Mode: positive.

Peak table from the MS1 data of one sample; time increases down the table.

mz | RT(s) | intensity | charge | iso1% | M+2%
700.488 | 461 | 7.1e3 | 1 | 36 | -
753.526 | 461 | 4.4e3 | - | - | -
577.520 | 461 | 4.3e3 | 1 | 42 | -
335.162 | 461 | 3.3e3 | - | - | -
625.518 | 461 | 2.2e3 | - | - | -
271.158 | 461 | 2.0e3 | - | - | -
344.243 | 462 | 4.8e3 | 1 | 29 | 19
790.552 | 462 | 4.4e3 | - | - | -
360.221 | 462 | 4.1e3 | - | - | -
742.535 | 462 | 3.8e3 | - | - | -
764.543 | 462 | 3.8e3 | 1 | 56 | -
639.388 | 462 | 3.2e3 | - | - | -
341.160 | 462 | 3.2e3 | - | - | -
303.216 | 462 | 2.3e3 | - | - | -
770.613 | 462 | 2.2e3 | - | - | -
393.198 | 462 | 2.2e3 | - | - | -
707.376 | 462 | 2.0e3 | - | - | -
325.211 | 462 | 7.2e3 | 1 | 20 | -
603.534 | 462 | 5.8e3 | - | - | -
794.597 | 462 | 4.3e3 | 1 | 33 | -
218.151 | 462 | 2.9e3 | - | - | -
605.551 | 462 | 5.7e3 | - | - | -
718.573 | 462 | 3.3e3 | - | - | -
362.244 | 462 | 3.1e3 | - | - | -
215.092 | 462 | 4.3e3 | - | - | -
282.281 | 463 | 6.0e3 | - | - | -
546.489 | 463 | 3.6e3 | 1 | 41 | -
357.300 | 463 | 3.1e3 | - | - | -
265.253 | 463 | 2.7e3 | - | - | -
722.507 | 463 | 2.1e3 | - | - | -
339.288 | 463 | 6.1e3 | - | - | -
735.587 | 463 | 3.2e3 | 1 | 24 | -
575.503 | 463 | 2.6e3 | - | - | -
601.519 | 464 | 2.9e3 | - | - | -
308.295 | 464 | 2.2e3 | - | - | -
629.554 | 464 | 2.0e3 | 1 | 38 | -
716.549 | 464 | 5.4e3 | - | - | -
744.578 | 464 | 5.2e3 | - | - | -
707.590 | 464 | 3.1e3 | - | - | -
407.320 | 464 | 2.9e3 | - | - | -
429.301 | 464 | 2.9e3 | - | - | -
415.234 | 464 | 3.4e3 | - | - | -
383.278 | 465 | 3.8e3 | - | - | -
280.098 | 465 | 3.2e3 | - | - | -
399.256 | 465 | 2.5e3 | - | - | -
672.524 | 465 | 6.3e3 | 1 | 31 | -
575.506 | 465 | 2.3e3 | - | - | -
665.467 | 466 | 6.9e3 | - | - | -
217.107 | 466 | 6.5e3 | - | - | -
604.535 | 466 | 2.3e3 | - | - | -
894.563 | 467 | 2.4e3 | 1 | 55 | -
628.501 | 467 | 8.3e3 | - | - | -
460.271 | 467 | 2.5e3 | - | - | -
622.444 | 467 | 2.3e3 | - | - | -
230.141 | 467 | 2.1e3 | - | - | -
633.458 | 467 | 2.0e3 | - | - | -
125.085 | 467 | 8.8e3 | - | - | -
735.570 | 467 | 2.9e3 | - | - | -
384.307 | 467 | 2.3e3 | - | - | -
909.542 | 467 | 2.0e3 | - | - | -
284.910 | 468 | 3.2e3 | - | - | -
210.127 | 468 | 2.8e3 | - | - | -
559.130 | 468 | 2.9e3 | - | - | -
361.234 | 468 | 1.2e4 | 1 | 26 | -
584.474 | 468 | 9.8e3 | 1 | 29 | -
742.534 | 468 | 3.7e3 | - | - | -
589.427 | 468 | 3.0e3 | 1 | 45 | -
504.350 | 468 | 2.3e3 | 1 | 37 | -
866.526 | 468 | 2.1e3 | - | - | -
247.167 | 468 | 3.2e3 | - | - | -
675.548 | 468 | 2.0e3 | - | - | -
331.263 | 469 | 2.6e3 | - | - | -
100.510 | 469 | 4.6e3 | - | - | -
445.337 | 469 | 4.0e3 | - | - | -
167.986 | 469 | 3.5e3 | - | - | -
337.105 | 469 | 3.4e3 | - | - | -
375.226 | 469 | 2.1e3 | - | - | -
437.196 | 469 | 4.4e3 | 1 | 28 | -
379.281 | 470 | 1.2e4 | 1 | 19 | -
540.448 | 470 | 1.1e4 | 1 | 26 | -
265.253 | 470 | 9.5e3 | 1 | 21 | -
441.253 | 470 | 5.8e3 | - | - | -
400.304 | 470 | 3.9e3 | - | - | -
545.402 | 470 | 3.2e3 | - | - | -
414.270 | 470 | 2.2e3 | - | - | -
742.559 | 470 | 3.6e3 | - | - | -
445.331 | 470 | 3.6e3 | - | - | -
731.530 | 470 | 2.3e3 | - | - | -
604.536 | 470 | 2.2e3 | - | - | -
496.421 | 471 | 7.7e3 | 1 | 22 | -
91.008 | 471 | 2.6e3 | - | - | -
501.375 | 471 | 5.6e3 | 1 | 33 | -
363.183 | 471 | 9.3e3 | 1 | 24 | 43
578.416 | 471 | 4.1e3 | - | - | -
735.587 | 471 | 3.7e3 | - | - | -
351.227 | 471 | 2.5e3 | - | - | -
345.210 | 471 | 2.2e3 | - | - | -
338.340 | 472 | 4.0e3 | - | - | -
573.436 | 472 | 3.6e3 | 1 | 35 | -
92.503 | 472 | 2.3e3 | - | - | -
909.533 | 472 | 2.1e3 | - | - | -
99.513 | 472 | 1.0e4 | - | - | -
165.989 | 472 | 8.6e3 | - | - | -
457.350 | 472 | 7.3e3 | 1 | 29 | -
742.535 | 472 | 3.9e3 | - | - | -
702.538 | 472 | 3.9e3 | - | - | -
452.396 | 472 | 3.7e3 | 1 | 28 | -
707.597 | 472 | 3.3e3 | - | - | -
800.539 | 472 | 2.4e3 | - | - | -
438.500 | 472 | 2.0e3 | 1 | 42 | -
391.340 | 472 | 4.1e3 | - | - | -
539.348 | 472 | 3.1e3 | - | - | -
435.368 | 472 | 2.9e3 | - | - | -
484.471 | 473 | 4.2e3 | - | - | -
371.099 | 473 | 4.2e3 | 1 | 32 | -
355.069 | 473 | 3.1e3 | - | - | -
484.476 | 473 | 3.6e3 | 1 | 32 | -
414.328 | 473 | 2.0e3 | - | - | -
91.505 | 473 | 1.2e4 | - | - | -
217.104 | 473 | 6.1e3 | - | - | -
369.296 | 473 | 4.0e3 | - | - | -
282.281 | 473 | 2.5e3 | - | - | -
166.102 | 473 | 3.7e3 | - | - | -
559.384 | 473 | 2.0e3 | - | - | -
100.957 | 474 | 5.5e3 | - | - | -
258.133 | 474 | 2.4e3 | - | - | -
271.158 | 474 | 2.4e3 | - | - | -
186.981 | 474 | 6.3e3 | - | - | -
666.474 | 474 | 3.7e3 | - | - | -
744.572 | 475 | 5.6e3 | - | - | -
741.532 | 475 | 4.8e3 | - | - | -
145.954 | 475 | 3.9e3 | - | - | -
69.994 | 475 | 2.8e3 | - | - | -
437.196 | 475 | 3.6e3 | - | - | -
384.310 | 475 | 2.6e3 | - | - | -
742.551 | 476 | 4.4e3 | 1 | 70 | -
230.141 | 476 | 2.6e3 | - | - | -
836.663 | 476 | 2.5e3 | - | - | -
472.364 | 476 | 6.3e3 | - | - | -
166.106 | 476 | 4.6e3 | - | - | -
709.494 | 476 | 4.1e3 | - | - | -
865.526 | 476 | 3.8e3 | - | - | -
280.095 | 476 | 3.2e3 | - | - | -
284.913 | 476 | 3.0e3 | - | - | -
220.026 | 476 | 3.0e3 | - | - | -
869.547 | 476 | 2.3e3 | - | - | -
799.543 | 476 | 8.8e3 | - | - | -
824.552 | 476 | 6.0e3 | - | - | -
883.502 | 476 | 4.0e3 | - | - | -
894.562 | 476 | 2.8e3 | - | - | -
534.391 | 476 | 2.3e3 | - | - | -
836.667 | 477 | 2.9e3 | - | - | -
764.532 | 477 | 2.7e3 | - | - | -
245.099 | 477 | 2.0e3 | - | - | -
143.959 | 477 | 8.5e3 | - | - | -
217.104 | 477 | 6.8e3 | - | - | -
229.139 | 477 | 5.3e3 | - | - | -
833.649 | 477 | 4.8e3 | - | - | -
866.533 | 477 | 2.6e3 | - | - | -
328.319 | 477 | 2.0e3 | - | - | -
428.335 | 477 | 7.0e3 | - | - | -
796.519 | 477 | 6.1e3 | - | - | -
882.491 | 477 | 5.6e3 | - | - | -
220.023 | 477 | 3.2e3 | - | - | -
473.363 | 477 | 2.1e3 | - | - | -
258.130 | 478 | 2.3e3 | - | - | -
700.498 | 478 | 5.1e3 | - | - | -
560.408 | 478 | 2.8e3 | - | - | -
825.555 | 478 | 2.5e3 | - | - | -
893.558 | 479 | 6.6e3 | - | - | -
866.523 | 479 | 2.7e3 | - | - | -
516.345 | 479 | 5.1e3 | - | - | -
774.542 | 479 | 4.3e3 | 1 | 32 | -
604.442 | 479 | 2.2e3 | - | - | -
167.989 | 479 | 3.5e3 | - | - | -
166.985 | 479 | 1.9e3 | - | - | -
800.546 | 479 | 2.6e3 | - | - | -
111.020 | 480 | 4.9e3 | - | - | -
280.099 | 480 | 8.2e3 | - | - | -
382.317 | 480 | 3.4e3 | - | - | -
132.056 | 480 | 3.0e3 | - | - | -
333.277 | 481 | 1.2e4 | 1 | 21 | -
389.197 | 481 | 9.1e3 | 1 | 21 | 36
723.495 | 481 | 6.4e3 | - | - | -
835.663 | 481 | 6.1e3 | - | - | -
744.592 | 481 | 5.9e3 | - | - | -
364.263 | 481 | 2.2e3 | - | - | -
678.506 | 481 | 9.2e3 | 1 | 35 | 7
377.241 | 481 | 6.5e3 | - | - | -
520.376 | 481 | 5.4e3 | 1 | 28 | -
729.583 | 481 | 4.3e3 | - | - | -
763.604 | 481 | 4.2e3 | - | - | -
751.539 | 481 | 2.5e3 | - | - | -
770.613 | 481 | 2.5e3 | - | - | -
812.612 | 481 | 8.2e3 | - | - | -
284.910 | 481 | 2.9e3 | - | - | -
282.281 | 481 | 2.2e3 | - | - | -
112.017 | 481 | 2.1e3 | - | - | -
667.563 | 481 | 2.1e3 | - | - | -
229.142 | 482 | 5.8e3 | - | - | -
720.581 | 482 | 2.3e3 | 1 | 41 | -
321.314 | 482 | 2.3e3 | - | - | -
360.323 | 482 | 2.3e3 | - | - | -
422.302 | 482 | 4.8e3 | - | - | -
772.614 | 482 | 3.1e3 | 1 | 40 | -
218.148 | 482 | 2.4e3 | - | - | -
217.104 | 482 | 6.0e3 | - | - | -
236.070 | 482 | 3.8e3 | - | - | -
797.518 | 482 | 3.0e3 | - | - | -
489.362 | 483 | 7.6e3 | - | - | -
560.409 | 483 | 4.2e3 | 1 | 46 | -
707.599 | 483 | 3.6e3 | - | - | -
883.502 | 483 | 3.6e3 | - | - | -
516.389 | 483 | 3.2e3 | - | - | -
271.151 | 484 | 2.1e3 | - | - | -
743.554 | 484 | 3.0e3 | - | - | -
730.539 | 485 | 1.1e4 | - | - | -
770.611 | 485 | 2.5e3 | - | - | -
700.489 | 485 | 7.4e3 | - | - | -
833.586 | 485 | 6.6e3 | - | - | -
707.590 | 485 | 3.5e3 | - | - | -
852.559 | 485 | 2.3e3 | - | - | -
796.624 | 485 | 2.0e3 | 1 | 47 | -
564.438 | 485 | 4.0e3 | - | - | -
834.596 | 486 | 8.5e3 | - | - | -
538.343 | 486 | 6.3e3 | 1 | 16 | -
466.532 | 486 | 2.8e3 | 1 | 45 | -
816.586 | 486 | 2.6e3 | - | - | -
750.539 | 486 | 5.1e3 | - | - | -
848.542 | 486 | 3.4e3 | 1 | 39 | -
840.523 | 486 | 2.4e3 | 1 | 75 | -
792.581 | 486 | 2.1e3 | - | - | -
104.106 | 486 | 2.1e3 | - | - | -
748.525 | 486 | 1.2e4 | 1 | 47 | -
922.483 | 486 | 1.9e3 | - | - | -
702.558 | 486 | 9.6e3 | - | - | -
414.270 | 486 | 2.4e3 | - | - | -
790.553 | 487 | 4.0e3 | 1 | 27 | -
854.564 | 487 | 3.4e3 | - | - | -
720.591 | 487 | 2.1e3 | - | - | -
811.600 | 487 | 9.7e3 | - | - | -
744.592 | 487 | 6.1e3 | 1 | 48 | -
217.104 | 487 | 4.4e3 | - | - | -
284.913 | 487 | 2.1e3 | - | - | -
258.133 | 487 | 1.9e3 | - | - | -
472.358 | 487 | 3.1e3 | - | - | -
702.550 | 488 | 9.7e3 | - | - | -
718.574 | 488 | 3.8e3 | - | - | -
301.075 | 488 | 4.7e3 | - | - | -
642.515 | 488 | 2.3e3 | 1 | 38 | -
199.188 | 488 | 6.7e3 | - | - | -
713.446 | 488 | 3.8e3 | 1 | 34 | -
158.154 | 488 | 2.6e3 | - | - | -
349.183 | 488 | 2.4e3 | - | - | -
766.568 | 489 | 7.2e3 | 1 | 28 | -
805.550 | 489 | 4.8e3 | - | - | -
877.567 | 489 | 2.0e3 | 1 | 54 | -
778.536 | 489 | 1.2e4 | 1 | 30 | -
380.209 | 489 | 8.5e3 | 1 | 23 | 39
450.291 | 489 | 6.3e3 | 1 | 18 | -
265.253 | 489 | 5.7e3 | 1 | 23 | -
339.182 | 489 | 5.7e3 | 1 | 17 | 30
794.597 | 489 | 5.6e3 | 1 | 32 | -
742.561 | 489 | 5.1e3 | - | - | -
876.570 | 489 | 4.9e3 | 1 | 44 | 22
236.073 | 489 | 4.5e3 | - | - | -
764.545 | 489 | 4.1e3 | - | - | -
218.151 | 489 | 2.8e3 | - | - | -
494.317 | 489 | 7.2e3 | 1 | 19 | -
599.503 | 489 | 2.2e3 | - | - | -
770.503 | 490 | 7.0e3 | 1 | 43 | -
740.529 | 490 | 2.9e3 | - | - | -
229.139 | 490 | 5.8e3 | - | - | -
744.592 | 490 | 5.4e3 | - | - | -
445.337 | 490 | 3.6e3 | - | - | -
744.578 | 491 | 5.6e3 | - | - | -
735.587 | 491 | 4.4e3 | - | - | -
554.464 | 491 | 2.7e3 | - | - | -
742.569 | 491 | 5.0e3 | - | - | -
383.203 | 492 | 6.5e3 | - | - | -
510.436 | 492 | 2.0e3 | - | - | -
399.248 | 492 | 2.4e3 | - | - | -
681.578 | 492 | 3.6e3 | 1 | 49 | -
835.665 | 493 | 4.4e3 | - | - | -
166.103 | 493 | 4.3e3 | - | - | -
362.236 | 493 | 2.1e3 | - | - | -
354.285 | 493 | 6.3e3 | - | - | -
805.554 | 493 | 2.7e3 | - | - | -
713.438 | 493 | 2.2e3 | - | - | -
171.150 | 493 | 2.0e3 | - | - | -
651.565 | 493 | 4.5e3 | 1 | 43 | -
451.317 | 494 | 1.0e4 | 1 | 21 | -
399.252 | 494 | 2.5e3 | - | - | -
452.326 | 494 | 2.3e3 | - | - | -
421.234 | 494 | 2.1e3 | - | - | -
147.932 | 494 | 3.4e3 | - | - | -
560.416 | 495 | 2.8e3 | - | - | -
719.629 | 495 | 1.1e4 | 1 | 43 | 13
512.503 | 496 | 4.1e3 | 1 | 37 | -
731.603 | 496 | 5.7e3 | - | - | -
516.389 | 496 | 3.9e3 | - | - | -
327.200 | 496 | 2.3e3 | - | - | -
190.112 | 497 | 2.1e3 | - | - | -
516.381 | 497 | 3.5e3 | - | - | -
747.597 | 497 | 2.6e3 | - | - | -
362.237 | 497 | 1.9e3 | - | - | -
494.565 | 497 | 7.4e3 | 1 | 33 | -
445.337 | 497 | 4.0e3 | - | - | -
271.158 | 497 | 2.0e3 | - | - | -
604.438 | 497 | 1.9e3 | - | - | -
336.324 | 498 | 8.2e3 | 1 | 22 | -
230.141 | 498 | 2.5e3 | - | - | -
217.104 | 498 | 6.7e3 | - | - | -
236.070 | 498 | 4.4e3 | - | - | -
834.597 | 498 | 4.2e3 | - | - | -
195.156 | 498 | 2.0e3 | - | - | -
742.571 | 498 | 3.2e3 | - | - | -
794.600 | 498 | 2.8e3 | - | - | -
384.309 | 498 | 2.6e3 | - | - | -
790.556 | 498 | 2.4e3 | 1 | 41 | -
229.139 | 499 | 7.1e3 | - | - | -
472.363 | 499 | 5.4e3 | - | - | -
247.167 | 499 | 4.7e3 | - | - | -
229.142 | 500 | 7.0e3 | - | - | -
560.409 | 500 | 2.7e3 | - | - | -
883.498 | 500 | 2.1e3 | - | - | -
236.073 | 500 | 4.0e3 | - | - | -
190.107 | 500 | 2.2e3 | - | - | -
666.474 | 500 | 2.0e3 | - | - | -
753.582 | 501 | 3.8e3 | - | - | -
568.567 | 501 | 2.2e3 | 1 | 45 | -
610.577 | 501 | 3.4e3 | 1 | 42 | -
311.314 | 501 | 2.5e3 | - | - | -
271.151 | 501 | 2.2e3 | - | - | -
236.070 | 502 | 4.4e3 | - | - | -
245.099 | 502 | 1.9e3 | - | - | -
744.591 | 502 | 3.7e3 | - | - | -
272.156 | 502 | 2.1e3 | - | - | -
217.107 | 502 | 6.7e3 | - | - | -
425.214 | 502 | 4.4e3 | - | - | -
312.089 | 502 | 3.7e3 | 1 | 23 | 25
790.564 | 502 | 2.6e3 | - | - | -
341.304 | 502 | 2.2e3 | - | - | -
229.139 | 503 | 7.3e3 | - | - | -
728.579 | 503 | 5.4e3 | - | - | -
633.150 | 503 | 3.9e3 | 1 | 51 | 45
371.099 | 503 | 2.1e3 | 1 | 27 | -
166.107 | 504 | 4.8e3 | - | - | -
766.545 | 504 | 4.0e3 | - | - | -
284.292 | 504 | 3.1e3 | - | - | -
833.586 | 504 | 2.1e3 | - | - | -
236.073 | 504 | 4.7e3 | - | - | -
560.418 | 504 | 2.4e3 | - | - | -
723.496 | 505 | 2.2e3 | - | - | -
677.557 | 505 | 2.0e3 | - | - | -
299.139 | 506 | 8.7e3 | 1 | 16 | -
271.158 | 506 | 2.2e3 | - | - | -
820.617 | 506 | 4.0e3 | 1 | 39 | -
585.270 | 506 | 3.9e3 | - | - | -
584.266 | 506 | 3.4e3 | - | - | -
607.255 | 506 | 2.8e3 | 1 | 34 | -
166.104 | 507 | 5.1e3 | - | - | -
730.529 | 507 | 2.2e3 | - | - | -
776.587 | 507 | 6.6e3 | 1 | 31 | -
217.104 | 508 | 6.6e3 | - | - | -
236.070 | 508 | 4.2e3 | - | - | -
737.514 | 508 | 4.9e3 | - | - | -
284.292 | 508 | 2.3e3 | - | - | -
752.527 | 509 | 2.9e3 | - | - | -
693.490 | 509 | 9.1e3 | 1 | 31 | 8
138.100 | 509 | 4.5e3 | - | - | -
721.644 | 509 | 2.8e3 | 1 | 47 | -
744.578 | 509 | 2.8e3 | - | - | -
567.376 | 509 | 2.1e3 | - | - | -
218.151 | 510 | 2.3e3 | - | - | -
176.118 | 510 | 2.1e3 | - | - | -
242.282 | 510 | 2.0e3 | - | - | -
261.130 | 510 | 6.3e3 | - | - | -
312.329 | 510 | 7.8e3 | - | - | -
280.098 | 510 | 6.3e3 | - | - | -
167.994 | 510 | 4.1e3 | - | - | -
132.056 | 510 | 2.8e3 | - | - | -
133.063 | 510 | 2.6e3 | - | - | -
205.110 | 510 | 2.5e3 | - | - | -
225.199 | 510 | 2.0e3 | - | - | -
522.595 | 511 | 1.2e4 | 1 | 35 | 7
685.435 | 511 | 6.6e3 | 1 | 44 | 13
357.137 | 511 | 6.3e3 | - | - | -
427.304 | 511 | 5.6e3 | - | - | -
665.460 | 511 | 4.9e3 | - | - | -
628.513 | 511 | 4.1e3 | 1 | 40 | -
742.569 | 511 | 2.4e3 | - | - | -
473.361 | 511 | 9.9e3 | 1 | 25 | -
540.463 | 511 | 6.5e3 | 1 | 30 | -
584.486 | 511 | 6.5e3 | - | - | -
383.277 | 511 | 3.9e3 | - | - | -
441.356 | 511 | 2.0e3 | - | - | -
468.405 | 511 | 2.0e3 | - | - | -
607.395 | 511 | 1.9e3 | 1 | 47 | -
512.428 | 512 | 7.2e3 | 1 | 30 | -
